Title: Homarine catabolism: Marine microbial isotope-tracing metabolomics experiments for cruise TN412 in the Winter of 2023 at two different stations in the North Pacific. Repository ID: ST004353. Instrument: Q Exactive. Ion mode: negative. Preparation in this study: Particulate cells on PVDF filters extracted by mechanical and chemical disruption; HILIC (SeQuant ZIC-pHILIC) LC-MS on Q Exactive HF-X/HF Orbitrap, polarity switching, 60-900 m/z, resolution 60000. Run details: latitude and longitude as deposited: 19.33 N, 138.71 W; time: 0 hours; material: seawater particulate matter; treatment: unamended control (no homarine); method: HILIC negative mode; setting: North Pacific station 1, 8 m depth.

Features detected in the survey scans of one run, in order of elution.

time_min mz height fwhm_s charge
24.03 286.923 4.9e5 12 1
24.03 151.050 2.5e5 27 -
24.03 149.035 2.2e5 38 -
24.03 177.041 1.8e5 43 -
24.03 262.908 1.6e5 16 -
24.03 209.068 1.1e5 16 -
24.05 378.874 3.7e5 19 -
24.05 524.831 3.1e5 28 -
24.05 674.776 2.9e5 12 -
24.05 91.021 2.3e5 14 -
24.05 337.889 2.3e5 18 -
24.05 251.920 9.4e4 7 -
24.06 239.930 2.1e5 6 -
24.06 84.027 2.0e5 45 -
24.06 194.057 1.4e5 18 -
24.08 93.033 2.8e5 57 -
24.09 463.351 3.2e5 11 -
24.09 569.814 2.6e5 25 -
24.09 304.902 1.9e5 8 -
24.09 109.003 1.8e5 7 -
24.09 136.014 1.7e5 9 -
24.09 168.961 1.7e5 7 -
24.09 159.030 1.4e5 16 -
24.09 156.041 1.1e5 25 -
24.11 138.030 5.0e5 37 -
24.11 111.055 4.8e5 102 -
24.11 133.040 3.6e5 106 -
24.11 496.836 2.8e5 9 -
24.11 101.060 2.6e5 52 -
24.11 87.008 2.4e5 18 -
24.11 110.043 2.4e5 59 -
24.11 162.030 2.4e5 10 -
24.11 115.014 2.3e5 44 -
24.11 182.057 1.7e5 43 -
24.11 203.057 1.7e5 26 -
24.13 61.017 4.3e5 15 -
24.13 129.030 2.4e5 37 -
24.13 101.035 2.3e5 35 -
24.13 364.874 2.1e5 9 -
24.13 458.859 2.0e5 9 -
24.13 115.039 1.7e5 25 -
24.13 85.028 1.7e5 19 -
24.13 101.023 1.6e5 17 -
24.14 410.867 2.9e5 17 -
24.14 397.860 1.8e5 16 -
24.14 129.091 1.6e5 14 -
24.15 80.964 5.6e5 55 -
24.15 390.871 3.2e5 10 -
24.15 602.803 3.0e5 22 -
24.15 304.404 2.7e5 14 -
24.15 376.881 2.5e5 9 -
24.15 443.354 2.3e5 14 2
24.15 204.970 2.1e5 7 -
24.15 92.049 1.9e5 16 -
24.15 184.007 1.6e5 15 -
24.15 708.768 1.5e5 14 -
24.17 621.794 4.4e5 40 -
24.17 311.892 1.7e5 11 -
24.19 390.372 3.9e5 17 -
24.19 825.061 3.5e5 10 -
24.19 123.970 3.5e5 39 -
24.20 87.044 4.2e5 48 -
24.22 150.962 5.4e5 17 -
24.22 292.912 2.0e5 5 -
24.23 549.319 3.4e5 15 2
24.23 137.046 2.4e5 18 -
24.23 87.019 2.0e5 12 -
24.23 69.016 1.8e5 9 -
24.25 157.015 3.9e5 103 -
24.25 158.007 3.3e5 40 -
24.25 84.027 2.9e5 11 -
24.25 85.040 2.6e5 21 -
24.25 146.979 2.2e5 27 -
24.25 104.024 1.6e5 8 -
24.26 100.003 3.0e5 13 -
24.28 711.432 5.0e5 14 -
24.28 120.019 4.6e5 12 -
24.28 689.447 4.1e5 12 -
24.28 110.024 3.9e5 8 -
24.28 97.003 3.9e5 25 -
24.28 357.386 3.0e5 23 -
24.28 110.043 2.9e5 9 -
24.28 154.061 2.5e5 42 -
24.28 162.030 2.2e5 6 -
24.28 157.051 1.9e5 10 -
24.29 71.982 4.8e5 26 -
24.29 833.742 4.7e5 24 -
24.29 135.030 3.4e5 12 -
24.29 67.029 3.3e5 105 -
24.29 644.299 3.3e5 12 -
24.29 149.035 2.7e5 11 -
24.29 205.073 1.9e5 5 -
24.31 468.856 5.4e5 15 -
24.31 760.094 3.9e5 20 -
24.31 61.115 2.5e5 36 -
24.31 569.315 2.3e5 10 -
24.31 738.449 2.3e5 10 -
24.31 314.918 2.3e5 12 -
24.32 704.107 5.3e5 9 -
24.32 710.118 4.9e5 7 -
24.32 652.817 4.5e5 18 -
24.32 676.112 3.7e5 9 -
24.32 758.784 3.6e5 11 -
24.32 100.039 2.7e5 48 -
24.32 381.880 1.9e5 9 -
24.32 128.980 1.9e5 9 -
24.32 137.954 1.5e5 9 -
24.34 727.780 5.6e5 7 -
24.34 747.790 4.7e5 29 -
24.34 315.402 4.2e5 23 -
24.34 738.114 3.9e5 6 -
24.34 410.368 3.8e5 24 -
24.34 462.868 3.7e5 33 -
24.34 750.263 2.7e5 6 -
24.34 378.874 2.2e5 4 -
24.35 732.762 3.6e5 15 -
24.35 515.851 3.5e5 32 -
24.35 101.988 3.1e5 30 -
24.35 102.989 2.6e5 37 -
24.35 81.990 2.3e5 10 -
24.37 705.799 5.1e5 20 -
24.37 98.035 3.8e5 41 -
24.37 141.030 3.5e5 22 -
24.37 151.050 2.8e5 12 -
24.37 79.029 2.4e5 13 -
24.37 128.034 1.6e5 13 -
24.37 82.974 1.4e5 14 -
24.38 873.712 2.3e5 5 -
24.38 507.334 2.1e5 4 -
24.40 145.983 4.7e5 39 -
24.40 101.035 2.6e5 46 -
24.41 277.925 5.5e5 17 -
24.41 811.762 5.4e5 18 -
24.41 171.960 4.9e5 36 -
24.41 800.772 4.8e5 11 -
24.41 790.073 4.0e5 24 -
24.41 788.089 3.6e5 14 -
24.41 313.918 3.0e5 16 -
24.41 614.301 2.9e5 9 -
24.41 810.070 2.6e5 8 -
24.41 74.993 2.0e5 7 -
24.43 269.928 5.7e5 15 -
24.43 803.071 5.2e5 9 -
24.43 61.001 4.8e5 20 -
24.43 270.929 4.2e5 28 -
24.43 782.075 3.8e5 24 -
24.43 736.798 3.0e5 18 -
24.43 557.842 2.9e5 16 -
24.43 94.004 2.8e5 17 -
24.43 886.725 2.8e5 18 -
24.43 626.129 2.6e5 10 -
24.43 128.980 2.5e5 16 -
24.43 808.756 2.4e5 13 -
24.43 177.947 2.3e5 14 -
24.43 237.932 2.1e5 12 -
24.44 246.943 5.7e5 29 -
24.44 480.854 4.9e5 24 -
24.44 682.124 4.7e5 8 -
24.44 758.784 4.6e5 9 -
24.44 774.751 2.9e5 16 -
24.46 789.740 5.5e5 14 -
24.46 761.254 3.0e5 11 -
24.46 747.087 2.8e5 13 -
24.46 860.717 2.8e5 5 -
24.46 752.767 2.7e5 26 -
24.47 817.398 4.6e5 18 -
24.47 417.895 3.4e5 13 -
24.47 825.394 2.8e5 12 -
24.49 845.225 4.8e5 18 -
24.49 115.075 3.8e5 90 -
24.49 167.960 3.0e5 43 -
24.49 593.809 2.0e5 5 -
24.50 442.866 5.3e5 8 -
24.50 183.983 5.0e5 20 -
24.50 724.772 5.0e5 27 -
24.50 767.749 4.6e5 14 3
24.50 754.752 4.3e5 11 -
24.50 717.447 4.1e5 22 -
24.50 789.779 4.0e5 24 -
24.50 602.305 4.0e5 19 2
24.50 708.270 3.9e5 29 -
24.50 343.897 3.8e5 32 -
24.50 496.337 3.8e5 15 -
24.50 85.040 2.5e5 9 -
24.50 213.073 2.2e5 14 -
24.50 226.978 2.2e5 6 -
24.50 79.029 1.7e5 7 -
24.52 826.731 5.4e5 28 -
24.52 676.111 3.7e5 12 -
24.52 825.060 3.1e5 14 -
24.52 878.210 2.8e5 25 -
24.52 814.233 2.4e5 12 -
24.52 245.958 2.1e5 10 -
24.52 375.376 2.1e5 7 -
24.52 124.971 2.1e5 16 -
24.53 697.108 5.7e5 13 3
24.53 527.831 3.5e5 5 -
24.53 133.040 3.5e5 12 -
24.53 129.030 2.9e5 28 -
24.53 168.041 2.8e5 21 -
